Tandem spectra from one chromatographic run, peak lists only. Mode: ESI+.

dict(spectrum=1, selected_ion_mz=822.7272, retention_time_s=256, ions=[(660.3492, 999), (226.1192, 767), (661.3442, 521), (354.1787, 494), (759.4119, 277), (226.1566, 272), (185.1282, 267), (243.1436, 249), (383.1984, 236), (400.2300, 226), (355.1817, 210), (211.1427, 196), (760.4094, 185), (183.1497, 171), (606.3299, 164), (330.6711, 155), (198.1221, 151), (227.1230, 130), (199.1796, 123), (533.3010, 123), (325.2243, 116), (465.2530, 114)])

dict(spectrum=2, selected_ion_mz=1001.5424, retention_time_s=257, ions=[(467.2478, 999), (572.3284, 859), (280.1642, 655), (169.1327, 596), (862.4726, 581), (426.2338, 557), (354.1655, 545), (729.4036, 530), (197.1279, 504), (298.1766, 495), (136.0764, 467), (572.8277, 465), (580.3314, 405), (439.2537, 397), (205.1212, 390), (468.2501, 381), (635.8400, 343), (784.9462, 333), (230.1111, 320), (740.3732, 320), (448.2272, 319), (183.1487, 319)])

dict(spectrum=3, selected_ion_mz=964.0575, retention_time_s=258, ions=[(414.2333, 999), (354.1756, 938), (226.1191, 741), (218.1134, 351), (185.1283, 350), (890.0183, 334), (648.4454, 309), (323.1708, 307), (453.2439, 305), (613.3319, 269), (325.1866, 259), (620.3745, 247), (233.1292, 245), (243.1443, 245), (415.2338, 240), (873.5486, 240), (226.1552, 235), (298.2113, 210), (200.1017, 209), (395.2672, 209), (905.4917, 203), (326.1852, 192)])

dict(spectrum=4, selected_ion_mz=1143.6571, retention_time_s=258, ions=[(376.1882, 999), (233.1290, 517), (261.1266, 462), (1143.6633, 412), (956.0660, 341), (468.2591, 241), (377.1913, 206), (369.1877, 192), (553.3215, 150), (475.2511, 143), (469.2603, 143), (906.0440, 141), (354.1784, 134), (453.2448, 130), (552.3237, 126), (956.5645, 113), (955.5640, 112), (159.1080, 108), (279.1281, 103), (300.1741, 101), (1085.6270, 99), (856.9915, 97)])

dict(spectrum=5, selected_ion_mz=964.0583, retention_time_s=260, ions=[(354.1752, 999), (414.2345, 726), (185.1262, 466), (218.1104, 400), (226.1195, 385), (243.1508, 350), (323.1682, 346), (201.0867, 323), (889.5233, 320), (200.1013, 273), (890.5314, 241), (453.2401, 241), (415.2355, 236), (843.4860, 207), (298.2079, 202), (325.1816, 201), (784.9656, 199), (326.1831, 195), (183.1499, 189), (648.4441, 187), (784.4445, 185), (874.5558, 177)])

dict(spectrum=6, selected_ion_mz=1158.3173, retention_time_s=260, ions=[(227.1745, 999), (1143.6530, 741), (199.1795, 595), (784.9447, 457), (862.4813, 419), (1144.6572, 407), (711.4008, 351), (1158.3170, 317), (426.2327, 260), (572.3265, 251), (785.4439, 231), (666.3563, 229), (824.4868, 229), (937.5715, 219), (298.1773, 212), (582.3655, 204), (863.4808, 203), (454.3058, 195), (952.5333, 194), (448.2325, 192), (729.4061, 191), (953.0308, 190)])

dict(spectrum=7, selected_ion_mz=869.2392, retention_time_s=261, ions=[(227.1741, 999), (183.1486, 755), (280.1655, 579), (205.1167, 561), (169.1342, 556), (199.1806, 486), (448.2281, 486), (211.1440, 463), (862.4859, 431), (729.4074, 422), (282.1789, 399), (365.2068, 382), (110.0715, 354), (197.1293, 351), (372.1494, 347), (691.3445, 321), (814.4605, 303), (572.3259, 300), (730.4190, 293), (519.2725, 292), (711.3999, 292), (598.3157, 292)])

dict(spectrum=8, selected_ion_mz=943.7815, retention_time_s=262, ions=[(299.1715, 999), (228.1353, 920), (183.1482, 523), (280.1634, 501), (412.2565, 487), (205.1205, 479), (525.3408, 408), (211.1428, 347), (729.4036, 339), (572.3282, 309), (252.1075, 299), (413.7285, 294), (862.4798, 289), (426.2339, 275), (638.4190, 255), (365.2046, 249), (408.2199, 245), (197.1273, 238), (298.1746, 237), (405.2215, 231), (448.2280, 226), (185.1288, 225)])

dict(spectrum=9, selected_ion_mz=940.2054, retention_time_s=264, ions=[(261.1231, 999), (233.1276, 739), (376.1867, 699), (354.1784, 374), (226.1163, 318), (183.1498, 247), (377.1915, 213), (211.1458, 205), (453.2478, 186), (262.1288, 181), (436.2540, 173), (234.1313, 166), (279.1332, 160), (648.4419, 130), (552.3154, 124), (243.1432, 122), (323.1698, 122), (781.7854, 114), (905.4866, 107), (280.1620, 107), (782.1224, 103), (116.0698, 95)])

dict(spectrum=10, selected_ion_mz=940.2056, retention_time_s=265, ions=[(261.1235, 999), (376.1849, 887), (233.1284, 768), (354.1773, 409), (226.1184, 361), (183.1480, 302), (323.1714, 293), (377.1913, 289), (453.2454, 268), (211.1429, 253), (234.1319, 197), (279.1345, 194), (262.1264, 177), (436.2582, 159), (217.1185, 127), (815.4848, 125), (116.0711, 124), (243.1427, 110), (101.0687, 107), (136.0722, 104), (552.3178, 102), (226.1562, 94)])

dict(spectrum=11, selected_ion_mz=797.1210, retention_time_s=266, ions=[(226.1175, 999), (345.1766, 907), (436.2554, 261), (198.1243, 169), (223.1553, 146), (346.1799, 143), (183.1497, 135), (671.4182, 134), (421.2829, 134), (327.1634, 122), (251.1522, 122), (211.1440, 120), (461.2863, 106), (784.5128, 103), (230.1127, 101), (323.1690, 95), (780.4413, 91), (328.1505, 86), (227.1254, 81), (755.4290, 76), (663.4153, 72), (260.0994, 68)])

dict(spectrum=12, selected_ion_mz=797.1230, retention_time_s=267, ions=[(226.1187, 999), (345.1783, 867), (251.1493, 334), (198.1220, 274), (671.4288, 252), (436.2595, 224), (227.1221, 165), (223.1568, 164), (784.4927, 155), (461.2921, 143), (248.1214, 140), (376.1836, 140), (240.0967, 131), (437.2558, 131), (327.1660, 130), (780.4167, 121), (101.0717, 120), (211.1433, 115), (230.1075, 107), (663.4125, 107), (598.3043, 105), (674.9470, 99)])

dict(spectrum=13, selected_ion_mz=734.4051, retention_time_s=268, ions=[(226.1171, 999), (235.1079, 510), (110.0717, 350), (226.1541, 350), (120.0813, 347), (183.1480, 331), (116.0739, 307), (339.2006, 304), (86.0977, 216), (601.2955, 201), (115.0898, 186), (214.1551, 184), (211.1480, 178), (376.1971, 176), (217.1013, 168), (323.1646, 152), (340.2029, 151), (538.3065, 143), (227.1149, 139), (668.3962, 130), (489.2189, 123), (236.1069, 121)])

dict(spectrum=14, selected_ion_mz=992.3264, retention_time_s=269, ions=[(226.1170, 999), (197.1276, 967), (862.4823, 752), (280.1665, 708), (426.2322, 700), (396.2236, 680), (354.1740, 662), (205.1184, 628), (572.3312, 621), (169.1338, 587), (325.1883, 581), (933.5175, 545), (608.3760, 539), (183.1478, 515), (230.1135, 509), (729.4067, 508), (282.1813, 436), (889.5073, 411), (448.2292, 395), (211.1434, 391), (456.2781, 387), (509.3088, 374)])

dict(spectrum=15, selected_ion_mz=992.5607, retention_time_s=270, ions=[(197.1277, 999), (572.3309, 886), (169.1329, 878), (205.1181, 805), (426.2338, 755), (608.3746, 726), (862.4838, 719), (729.4045, 702), (280.1634, 666), (396.2268, 632), (325.1865, 585), (572.8311, 559), (408.2249, 549), (721.4625, 525), (230.1119, 522), (603.3477, 522), (834.5415, 493), (252.1070, 491), (415.2549, 478), (298.1786, 464), (509.3081, 461), (211.1433, 461)])

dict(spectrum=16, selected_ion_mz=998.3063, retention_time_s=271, ions=[(998.3090, 999), (169.1354, 688), (197.1283, 672), (280.1616, 593), (261.1252, 519), (325.1854, 513), (495.2957, 496), (862.4869, 438), (282.1820, 433), (376.1855, 419), (424.2558, 417), (233.1264, 413), (603.3467, 365), (252.1072, 349), (354.1752, 337), (396.2271, 334), (608.3798, 332), (226.1167, 307), (622.3881, 305), (183.1472, 281), (426.2312, 277), (730.4008, 276)])

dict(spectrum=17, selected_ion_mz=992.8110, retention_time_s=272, ions=[(280.1643, 999), (197.1263, 920), (169.1330, 821), (183.1498, 697), (509.3126, 676), (205.1197, 670), (572.3292, 653), (426.2367, 652), (495.2913, 649), (729.4052, 629), (252.1101, 627), (325.1859, 626), (608.3803, 617), (470.2738, 614), (282.1806, 555), (448.2302, 553), (862.4739, 550), (603.3420, 537), (408.2218, 536), (211.1458, 524), (519.2682, 512), (136.0760, 504)])

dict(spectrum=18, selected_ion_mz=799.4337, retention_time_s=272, ions=[(340.1595, 999), (229.1540, 819), (226.1174, 798), (233.1275, 483), (116.0698, 469), (453.2477, 430), (341.1624, 405), (629.3273, 363), (578.2963, 340), (685.3619, 310), (786.3815, 252), (198.1239, 250), (465.2122, 247), (425.2458, 233), (408.2230, 218), (396.2254, 217), (169.1313, 213), (639.3247, 213), (183.1464, 212), (721.4561, 211), (437.2211, 205), (685.8558, 205)])

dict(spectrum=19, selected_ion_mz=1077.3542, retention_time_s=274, ions=[(572.3275, 999), (862.4763, 957), (426.2353, 851), (438.2489, 711), (280.1653, 684), (729.4040, 569), (448.2306, 554), (183.1483, 523), (298.1747, 523), (354.1745, 513), (417.2338, 509), (408.2272, 485), (169.1335, 453), (473.7783, 447), (785.4406, 446), (205.1161, 440), (933.5214, 411), (197.1259, 399), (863.4760, 388), (282.1787, 382), (372.1506, 359), (355.1718, 358)])

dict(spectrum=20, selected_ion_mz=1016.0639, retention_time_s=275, ions=[(325.1862, 999), (396.2210, 854), (197.1271, 746), (169.1322, 586), (448.2291, 435), (509.3045, 414), (183.1484, 384), (622.3885, 377), (862.4788, 369), (268.1670, 368), (973.5421, 342), (729.3975, 332), (211.1434, 323), (572.3316, 318), (280.1643, 311), (143.1194, 310), (572.8269, 293), (282.1762, 290), (973.7891, 279), (426.2330, 254), (230.1118, 249), (171.1134, 245)])

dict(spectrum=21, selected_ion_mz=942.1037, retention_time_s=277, ions=[(354.1777, 999), (226.1182, 891), (300.1694, 757), (272.1742, 568), (183.1488, 553), (369.1903, 539), (325.1862, 470), (205.1164, 464), (862.4732, 457), (468.2590, 434), (387.2007, 416), (141.1012, 369), (552.3149, 365), (873.5535, 363), (280.1637, 363), (453.2488, 353), (211.1434, 349), (197.1274, 314), (101.0720, 313), (604.3334, 308), (448.2294, 297), (282.1784, 292)])

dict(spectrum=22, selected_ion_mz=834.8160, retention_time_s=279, ions=[(226.1184, 999), (345.1723, 777), (436.2509, 336), (211.1410, 292), (227.1172, 284), (364.2341, 253), (183.1475, 251), (198.1223, 219), (780.4243, 183), (251.1581, 181), (437.2589, 178), (346.1797, 138), (141.1008, 137), (272.1768, 127), (323.1677, 126), (116.0686, 120), (328.1453, 118), (574.3715, 109), (199.1794, 108), (245.1334, 107), (513.3240, 99), (697.3938, 97)])

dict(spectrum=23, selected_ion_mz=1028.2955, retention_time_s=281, ions=[(354.1760, 999), (226.1168, 637), (889.5226, 601), (890.0239, 507), (323.1700, 476), (862.4796, 452), (211.1442, 448), (110.0720, 400), (183.1490, 366), (604.3327, 359), (873.5502, 354), (198.1232, 334), (243.1422, 325), (572.3271, 310), (169.1324, 307), (453.2456, 297), (729.3962, 292), (648.4462, 279), (426.2392, 277), (205.1147, 273), (280.1649, 262), (282.1811, 256)])

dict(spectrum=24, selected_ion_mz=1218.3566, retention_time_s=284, ions=[(1143.6469, 999), (323.1690, 746), (185.1275, 640), (426.2345, 634), (226.1171, 619), (1144.6565, 612), (784.9472, 581), (862.4743, 581), (211.1439, 535), (572.3319, 531), (298.2117, 510), (354.1798, 510), (620.3779, 489), (572.8267, 414), (280.1668, 397), (785.4445, 377), (729.3980, 339), (169.1343, 324), (408.2255, 321), (282.1813, 309), (197.1283, 303), (1145.6547, 298)])

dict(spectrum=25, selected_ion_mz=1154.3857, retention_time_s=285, ions=[(410.2404, 999), (268.1646, 853), (211.1437, 772), (282.1815, 694), (367.2326, 655), (439.2539, 647), (1071.5525, 614), (226.1190, 591), (453.2396, 511), (480.3122, 487), (1072.5631, 485), (340.1621, 476), (1016.5449, 476), (973.9988, 464), (183.1480, 445), (1072.0548, 379), (566.3357, 378), (229.1193, 326), (578.2945, 294), (1017.5527, 290), (973.5103, 276), (326.1699, 269)])

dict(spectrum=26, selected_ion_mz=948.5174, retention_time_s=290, ions=[(268.1294, 999), (286.1407, 908), (381.2148, 567), (185.0910, 450), (948.5191, 416), (399.2251, 397), (371.2276, 368), (507.2231, 361), (211.1453, 356), (226.1165, 330), (110.0728, 214), (326.2056, 211), (845.4257, 177), (269.1312, 175), (217.1311, 160), (400.2285, 156), (339.2027, 155), (242.1127, 146), (327.2088, 144), (363.2014, 144), (382.2123, 138), (183.1463, 125)])

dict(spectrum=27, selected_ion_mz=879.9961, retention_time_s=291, ions=[(203.1213, 999), (507.2212, 593), (211.1434, 584), (155.1173, 532), (197.1285, 528), (245.1279, 495), (217.1328, 480), (326.2065, 454), (226.1189, 430), (183.1474, 411), (110.0718, 381), (310.2079, 350), (836.5276, 349), (815.7703, 335), (231.1138, 325), (508.2281, 299), (169.1324, 278), (816.1155, 272), (723.4357, 259), (116.0712, 255), (525.3328, 242), (242.1855, 230)])

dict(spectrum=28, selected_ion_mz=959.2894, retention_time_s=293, ions=[(226.1186, 999), (410.2395, 676), (183.1481, 596), (211.1448, 520), (268.1628, 490), (439.2546, 487), (326.1717, 394), (889.5549, 367), (367.2354, 360), (282.1798, 358), (942.4960, 350), (584.2996, 333), (584.8032, 308), (340.1877, 298), (453.2389, 291), (198.1241, 290), (776.4705, 276), (565.2963, 273), (201.1217, 261), (244.1632, 261), (197.1283, 254), (340.1572, 253)])

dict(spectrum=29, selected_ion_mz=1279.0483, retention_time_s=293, ions=[(410.2386, 999), (367.2308, 533), (268.1653, 478), (1016.5448, 417), (480.3151, 390), (211.1441, 363), (439.2568, 320), (682.3585, 263), (229.1180, 256), (411.2458, 256), (677.4049, 246), (1017.5677, 241), (1167.5973, 219), (169.0984, 214), (244.1658, 209), (282.1835, 191), (566.3185, 189), (183.1452, 181), (975.5603, 177), (890.5632, 175), (777.4627, 174), (1236.7183, 168)])

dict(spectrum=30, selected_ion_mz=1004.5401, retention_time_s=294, ions=[(340.1608, 999), (584.3378, 970), (453.2448, 641), (226.1173, 484), (846.4468, 330), (567.3116, 268), (636.2971, 263), (938.9922, 250), (847.4413, 239), (312.1657, 195), (939.4821, 189), (425.2487, 185), (585.3352, 179), (465.2124, 161), (200.1396, 159), (261.1288, 131), (341.1596, 130), (996.5253, 129), (473.2393, 129), (938.4872, 128), (436.2395, 122), (115.0883, 113)])

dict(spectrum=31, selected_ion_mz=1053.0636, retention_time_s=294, ions=[(340.1600, 999), (938.9866, 711), (453.2448, 623), (938.4866, 479), (226.1170, 433), (939.4850, 414), (566.3307, 354), (312.1663, 332), (229.1550, 268), (846.4369, 263), (425.2506, 245), (939.9955, 222), (847.4475, 189), (341.1623, 184), (681.3974, 163), (454.2467, 135), (636.3062, 134), (116.0702, 128), (567.3348, 128), (996.0432, 114), (120.0829, 110), (882.4417, 98)])

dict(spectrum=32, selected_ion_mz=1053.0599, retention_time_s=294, ions=[(340.1608, 999), (938.9865, 464), (453.2446, 433), (226.1188, 424), (938.4879, 362), (566.3295, 305), (846.4398, 287), (939.4893, 261), (312.1660, 247), (229.1546, 230), (425.2509, 216), (454.2474, 145), (847.4400, 145), (341.1599, 129), (636.3035, 126), (882.4443, 124), (408.1947, 119), (473.2359, 93), (681.3930, 90), (538.3333, 88), (198.1235, 84), (437.2199, 83)])

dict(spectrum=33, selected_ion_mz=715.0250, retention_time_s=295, ions=[(217.1327, 999), (136.0743, 809), (245.1269, 539), (660.3381, 530), (120.0803, 419), (261.1208, 347), (648.8188, 318), (233.1264, 302), (660.9985, 266), (219.1486, 265), (715.0209, 232), (183.1507, 230), (344.1941, 217), (229.1569, 201), (247.1376, 180), (473.2391, 171), (705.3643, 167), (229.1193, 161), (234.1317, 161), (408.1925, 156), (262.1305, 138), (690.3548, 133)])

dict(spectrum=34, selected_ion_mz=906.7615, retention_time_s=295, ions=[(185.1624, 999), (213.1600, 885), (211.1426, 579), (507.2169, 416), (226.1148, 411), (217.1339, 409), (245.1267, 372), (836.5275, 366), (358.1962, 338), (816.1205, 320), (183.1460, 270), (197.1241, 269), (110.0701, 267), (555.3077, 245), (328.1644, 221), (845.4266, 212), (116.0677, 198), (339.2036, 197), (129.1016, 188), (816.4333, 186), (326.2046, 184), (268.1287, 180)])

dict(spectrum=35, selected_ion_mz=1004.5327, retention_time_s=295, ions=[(226.1171, 999), (340.1598, 958), (453.2443, 654), (341.1770, 587), (584.3364, 581), (846.4362, 448), (938.9945, 367), (585.3458, 360), (636.2997, 317), (312.1668, 310), (938.4885, 271), (567.3115, 268), (228.1340, 247), (120.0834, 236), (425.2482, 235), (183.1479, 224), (200.1376, 212), (939.4800, 205), (454.2297, 204), (198.1215, 198), (788.4264, 192), (233.1264, 191)])

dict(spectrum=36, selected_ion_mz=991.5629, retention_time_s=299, ions=[(226.1183, 999), (227.1008, 754), (203.1214, 619), (197.1282, 487), (116.0701, 467), (211.1428, 429), (183.1479, 411), (169.1315, 379), (231.1158, 343), (310.2093, 331), (507.2227, 307), (242.1491, 283), (438.3062, 242), (217.1318, 232), (245.1235, 231), (198.1229, 223), (452.2904, 202), (339.2007, 189), (525.3421, 175), (527.3195, 170), (399.2278, 166), (242.1847, 162)])

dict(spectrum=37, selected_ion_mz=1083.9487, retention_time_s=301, ions=[(358.1963, 999), (583.3090, 635), (226.1186, 267), (227.1035, 221), (359.2018, 182), (268.1633, 177), (422.2421, 166), (367.2319, 157), (410.2375, 155), (584.3137, 152), (211.1429, 134), (282.1788, 118), (183.1483, 115), (243.1336, 112), (1016.5466, 108), (779.4332, 106), (229.1185, 95), (411.2542, 85), (439.2565, 85), (326.1724, 85), (1017.5483, 81), (480.3128, 78)])

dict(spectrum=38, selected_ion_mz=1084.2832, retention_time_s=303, ions=[(358.1966, 999), (583.3092, 529), (226.1153, 300), (183.1485, 263), (227.1036, 228), (410.2420, 211), (359.2004, 200), (453.2472, 184), (1016.5491, 168), (211.1478, 161), (367.2346, 155), (584.3121, 143), (326.1707, 135), (422.2461, 118), (268.1628, 117), (282.1811, 109), (229.1208, 106), (197.1271, 102), (411.2505, 100), (779.4317, 98), (439.2601, 91), (243.1376, 85)])

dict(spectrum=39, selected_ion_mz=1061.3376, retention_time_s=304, ions=[(226.1173, 999), (436.2596, 370), (345.1777, 317), (199.1811, 296), (245.1240, 249), (340.1640, 242), (453.2474, 224), (410.2351, 205), (938.9991, 198), (211.1383, 180), (268.1652, 176), (198.1258, 176), (244.1653, 168), (261.1252, 156), (566.3182, 156), (636.3129, 153), (227.1192, 153), (438.3078, 151), (183.1474, 150), (341.1902, 146), (217.1312, 142), (136.0733, 142)])

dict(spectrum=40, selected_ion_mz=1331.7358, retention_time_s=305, ions=[(345.1767, 999), (226.1190, 471), (346.1797, 335), (447.2256, 252), (780.4245, 248), (436.2545, 173), (438.3118, 171), (555.3093, 165), (328.1586, 152), (691.3517, 117), (781.4164, 117), (248.1206, 115), (408.2618, 107), (327.1560, 101), (198.1201, 96), (556.3284, 88), (324.2322, 79), (598.2966, 79), (282.2119, 73), (448.2291, 72), (594.3054, 69), (755.4645, 67)])

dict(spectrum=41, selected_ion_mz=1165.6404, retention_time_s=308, ions=[(340.1618, 999), (453.2462, 702), (1051.5763, 570), (566.3336, 479), (229.1553, 432), (226.1183, 428), (227.1746, 395), (681.3896, 341), (578.2961, 328), (245.1294, 296), (1072.6017, 295), (344.1994, 289), (1052.0653, 282), (345.1750, 271), (682.3943, 252), (473.2379, 243), (1052.5692, 240), (390.2438, 232), (862.4678, 222), (567.3365, 209), (1073.6179, 205), (341.1595, 197)])

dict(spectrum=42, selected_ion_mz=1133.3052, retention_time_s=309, ions=[(358.1954, 999), (226.1182, 609), (410.2412, 429), (583.3068, 376), (183.1507, 374), (359.2024, 347), (227.1065, 301), (211.1435, 295), (339.2394, 288), (268.1635, 257), (566.3312, 256), (683.3691, 240), (169.1335, 226), (326.2083, 219), (367.2288, 216), (411.2479, 211), (422.2401, 194), (299.2089, 193), (779.4247, 191), (198.1222, 184), (584.3066, 184), (480.3082, 182)])

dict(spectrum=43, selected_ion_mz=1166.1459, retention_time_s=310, ions=[(340.1599, 999), (453.2436, 875), (566.3304, 733), (226.1186, 411), (1052.0746, 369), (473.2377, 332), (1051.5713, 327), (227.1735, 318), (862.4721, 312), (229.1534, 301), (425.2495, 280), (681.3891, 278), (1072.5999, 267), (312.1712, 250), (683.3802, 247), (733.4290, 203), (1052.5670, 186), (217.1365, 180), (567.3308, 174), (1108.6230, 162), (344.1974, 153), (454.2428, 146)])

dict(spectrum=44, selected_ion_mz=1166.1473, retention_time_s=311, ions=[(340.1636, 999), (566.3297, 835), (453.2418, 812), (733.4310, 581), (473.2386, 515), (312.1693, 469), (226.1193, 445), (229.1566, 439), (681.3882, 404), (1072.6084, 398), (862.4692, 390), (295.1398, 384), (567.3300, 353), (425.2553, 340), (227.1762, 332), (1052.0726, 328), (1073.6097, 304), (1051.5792, 299), (341.1639, 271), (1052.5725, 261), (683.3841, 248), (245.1296, 242)])

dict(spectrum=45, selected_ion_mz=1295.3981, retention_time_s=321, ions=[(358.1978, 999), (583.3099, 744), (226.1199, 402), (584.3065, 359), (227.1003, 344), (359.1968, 268), (566.3353, 260), (410.2385, 249), (779.4334, 238), (340.1604, 179), (585.3113, 152), (862.4668, 137), (1258.7483, 135), (780.4409, 131), (1259.7373, 129), (480.3203, 128), (268.1635, 120), (452.2138, 120), (889.5538, 117), (411.2392, 109), (1108.1188, 107), (776.4656, 104)])

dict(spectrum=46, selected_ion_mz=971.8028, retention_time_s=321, ions=[(358.1964, 999), (226.1172, 522), (583.3043, 407), (227.1127, 260), (410.2427, 259), (243.1366, 231), (437.2188, 231), (233.1264, 227), (473.2448, 219), (453.2458, 211), (211.1436, 203), (169.0948, 194), (862.4810, 176), (584.3095, 174), (359.2015, 172), (422.2384, 170), (318.1469, 147), (261.1227, 145), (779.4642, 136), (779.4082, 116), (311.2029, 111), (733.4130, 105)])

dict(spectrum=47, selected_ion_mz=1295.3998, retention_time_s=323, ions=[(358.1974, 999), (583.3077, 942), (584.3105, 367), (410.2362, 347), (226.1173, 296), (227.1012, 281), (359.2032, 169), (779.4295, 160), (268.1636, 145), (1072.6040, 132), (733.4285, 129), (777.4698, 120), (453.2444, 115), (340.1618, 109), (780.4371, 106), (566.3238, 93), (677.4037, 91), (676.4379, 90), (211.1458, 87), (367.2380, 86), (862.4666, 85), (1052.0750, 84)])

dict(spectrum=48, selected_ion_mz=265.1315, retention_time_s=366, ions=[(265.1315, 999), (247.1228, 768), (229.1104, 222), (211.0980, 203), (212.1032, 106), (248.1263, 88), (247.1564, 70), (169.0817, 64), (115.0337, 55), (201.8670, 51), (112.9849, 50), (169.0434, 48), (203.1142, 45), (225.0382, 45), (249.1049, 43), (252.2927, 41), (115.0552, 39), (158.0201, 37), (162.0176, 35), (185.1074, 35)])

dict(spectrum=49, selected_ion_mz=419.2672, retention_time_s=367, ions=[(265.1307, 999), (247.1210, 540), (229.1134, 257), (211.0998, 154), (266.1370, 92), (419.2634, 61), (283.1422, 56), (248.1263, 39), (401.2591, 29), (230.1154, 26), (357.0242, 21)])

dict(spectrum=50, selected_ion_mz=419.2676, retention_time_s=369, ions=[(265.1322, 999), (247.1209, 790), (229.1097, 265), (283.1424, 181), (266.1313, 180), (419.2675, 123), (211.0976, 83), (178.0145, 68), (359.0641, 57), (212.1023, 57), (289.0370, 57), (248.1254, 50), (306.0588, 49), (134.9207, 46), (133.0648, 45), (149.0091, 39), (300.1416, 39), (301.2076, 39), (277.1530, 39), (401.2676, 39), (267.1564, 38), (167.1003, 37)])

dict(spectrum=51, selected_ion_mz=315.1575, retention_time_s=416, ions=[(275.1517, 999), (257.1395, 384), (293.1652, 327), (239.1319, 213), (105.0344, 96), (276.1562, 71), (258.1495, 65), (311.1718, 63), (294.1614, 62), (277.1533, 45), (150.0635, 44), (290.3018, 42), (205.0735, 40), (201.0772, 38), (269.0775, 38), (89.0402, 37), (271.1034, 37), (298.1703, 37), (179.9811, 36), (113.9611, 35), (126.9848, 35), (115.9563, 31)])

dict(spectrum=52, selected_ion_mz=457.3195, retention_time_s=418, ions=[(275.1528, 999), (293.1640, 388), (257.1418, 230), (239.1325, 151), (276.1556, 126), (277.1839, 58), (311.1732, 37), (294.1678, 37), (258.1463, 23), (240.1344, 20)])

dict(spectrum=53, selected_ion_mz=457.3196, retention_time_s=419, ions=[(275.1522, 999), (293.1645, 339), (257.1413, 281), (239.1303, 99), (276.1558, 90), (294.1618, 55), (277.1851, 48), (277.1623, 32), (311.1732, 30)])

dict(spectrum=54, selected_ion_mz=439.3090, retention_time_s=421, ions=[(275.1515, 999), (293.1628, 558), (239.1302, 260), (257.1415, 223), (276.1543, 118), (311.1708, 105), (294.1611, 60), (277.1513, 58), (168.9848, 56), (275.2013, 43), (311.2100, 41), (240.1375, 37), (167.0101, 36), (266.2816, 35), (245.9155, 35), (357.0989, 32), (201.0059, 31), (283.0473, 31), (365.2527, 30), (149.0165, 30), (286.3102, 29), (241.1218, 29)])

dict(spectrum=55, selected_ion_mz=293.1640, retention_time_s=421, ions=[(275.1521, 999), (293.1629, 263), (257.1401, 196), (239.1345, 159), (276.1573, 79), (258.1475, 44), (266.7657, 36), (277.1549, 32), (221.0777, 32), (195.0718, 32), (252.0691, 29), (137.0211, 29), (176.9330, 27), (117.0692, 26), (254.8375, 25), (110.9715, 25), (239.1063, 25), (159.1206, 24), (161.1305, 23)])

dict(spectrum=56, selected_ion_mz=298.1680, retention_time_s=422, ions=[(275.1530, 999), (239.1329, 300), (293.1619, 251), (257.1403, 204), (276.1551, 132), (240.1351, 93), (294.1684, 73), (88.9072, 57), (295.1753, 54), (104.1083, 53), (147.0012, 52), (261.1399, 52), (275.2656, 50), (181.0335, 50), (258.1461, 46), (277.1922, 44), (232.0934, 43), (213.2345, 40), (282.2701, 40), (279.1535, 39), (255.1266, 38), (226.0497, 38)])

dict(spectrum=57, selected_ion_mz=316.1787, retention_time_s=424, ions=[(275.1539, 999), (293.1610, 463), (257.1423, 444), (239.1300, 161), (276.1544, 146), (294.1612, 105), (311.1734, 81), (149.0608, 77), (151.0197, 66), (119.0977, 66), (84.9600, 64), (269.0784, 59), (271.1022, 57), (278.2400, 56), (264.1030, 55), (155.0471, 53), (304.1700, 53), (141.9977, 53), (255.1068, 52), (142.0369, 51), (113.9709, 50), (291.1253, 50)])

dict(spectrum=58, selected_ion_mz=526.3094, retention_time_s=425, ions=[(341.3047, 999), (465.2330, 603), (184.0724, 339), (342.3074, 239), (354.3007, 140), (155.0103, 120), (167.9779, 107), (173.0175, 97), (466.2338, 92), (355.3079, 70), (216.9860, 69), (185.0763, 62), (214.9863, 56), (260.0599, 54), (95.0859, 50), (106.0539, 50), (98.9855, 48), (124.9355, 47), (185.9874, 46), (109.1022, 43), (234.9949, 43), (495.2428, 41)])

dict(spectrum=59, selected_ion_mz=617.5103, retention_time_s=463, ions=[(617.5111, 999), (540.0089, 254), (475.9947, 175), (558.0203, 141), (477.9944, 127), (339.2938, 110), (331.9541, 97), (313.2826, 92), (337.2751, 85), (247.2007, 80), (314.2697, 62), (109.1015, 62), (367.0276, 58), (181.0124, 57), (415.9853, 56), (502.3238, 54), (558.0942, 54), (488.0270, 53), (125.9841, 50), (335.1792, 49), (95.0873, 48), (119.0863, 48)])

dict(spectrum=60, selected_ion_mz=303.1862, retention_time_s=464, ions=[(303.1849, 999), (285.1771, 361), (267.1617, 334), (286.1761, 74), (287.1727, 50), (212.8870, 43), (208.1007, 38), (111.1225, 36), (155.0186, 35), (107.0843, 31), (161.1360, 31), (195.1374, 31), (123.1285, 31), (253.1731, 30), (138.9898, 30), (275.1483, 27), (136.9616, 27), (212.8622, 26), (230.8651, 25), (241.0704, 25)])

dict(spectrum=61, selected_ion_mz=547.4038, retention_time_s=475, ions=[(329.1995, 999), (311.1902, 765), (312.1919, 224), (293.1786, 220), (330.2068, 209), (545.3723, 96), (294.1774, 76), (411.8280, 69), (314.2667, 63), (294.9962, 62), (313.1872, 62), (334.1790, 60), (266.9480, 60), (509.0851, 59), (322.0140, 59), (143.0098, 58), (506.3466, 58), (349.2655, 57), (331.1894, 57), (184.0691, 56), (334.2096, 56), (510.4565, 54)])

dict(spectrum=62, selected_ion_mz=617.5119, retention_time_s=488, ions=[(617.5098, 999), (335.1680, 224), (540.0092, 145), (337.1731, 74), (353.1764, 73), (334.1705, 59), (336.1752, 56), (314.2849, 50), (558.0165, 50), (339.2870, 50), (351.1659, 43), (215.0197, 36), (509.2750, 36), (187.0048, 35), (225.0450, 34), (354.1921, 34), (304.0914, 31), (340.2880, 30), (313.0074, 29), (250.2622, 29), (473.1505, 28), (296.0954, 28)])

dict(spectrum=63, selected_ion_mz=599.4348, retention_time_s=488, ions=[(337.2039, 999), (319.1935, 314), (355.2174, 176), (338.2135, 100), (356.2171, 43), (320.1924, 42), (172.9884, 37), (314.2806, 35), (321.1980, 29), (149.1354, 29), (340.2882, 28), (339.2083, 28), (578.5199, 28), (256.0035, 27), (325.2118, 26), (319.9133, 25), (322.2006, 25), (84.9104, 25), (295.2054, 25), (361.2016, 25), (261.0269, 20), (565.0482, 20)])

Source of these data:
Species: Homo sapiens
Mass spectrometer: maXis
Extract: methanol-water (4:1)
Method: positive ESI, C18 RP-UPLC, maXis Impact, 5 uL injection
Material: breast milk
Clinical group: healthy
MassIVE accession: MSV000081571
